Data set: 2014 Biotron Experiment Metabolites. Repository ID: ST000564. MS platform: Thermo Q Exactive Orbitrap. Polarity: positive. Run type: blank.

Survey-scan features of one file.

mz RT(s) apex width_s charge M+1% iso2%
107.001 302 4.3e4 269 - - -
152.998 303 3.8e5 254 - - -
118.962 303 2.0e5 247 - - -
204.928 303 6.6e4 252 - - -
174.616 303 4.4e4 11 - - -
126.055 304 9.1e4 2 - - -
146.938 305 1.5e5 275 - - -
218.958 305 1.4e5 256 - - -
154.964 305 1.2e5 241 - - -
182.959 305 9.9e4 83 - - -
274.919 305 7.8e4 46 - - -
230.957 305 6.1e4 258 - - -
126.925 305 4.7e4 268 - - -
108.537 305 4.5e4 4 - - -
108.988 305 3.9e4 257 - - -
126.055 305 8.9e4 1 - - -
108.959 306 4.5e4 278 - - -
196.933 307 1.0e5 276 - - -
126.055 307 1.0e5 2 - - -
190.963 307 6.7e4 249 - - -
162.953 307 4.7e4 258 - - -
114.971 307 2.5e5 258 - - -
114.030 307 6.8e4 29 - - -
133.950 307 4.4e4 113 - - -
105.004 308 2.5e5 281 - - -
194.944 308 2.0e5 255 - - -
136.074 308 1.0e5 266 - - -
91.028 310 1.1e5 18 - - -
81.521 310 9.7e4 22 - - -
126.055 310 9.4e4 2 - - -
138.992 311 4.6e5 241 - - -
126.055 314 8.5e4 2 - - -
103.974 314 3.9e4 233 - - -
100.033 314 7.9e4 4 - - -
179.493 314 4.0e4 244 - - -
124.974 315 7.8e4 234 - - -
101.000 315 3.7e5 276 - - -
125.961 315 2.1e5 150 - - -
172.953 315 1.7e5 276 - - -
126.055 315 9.8e4 3 - - -
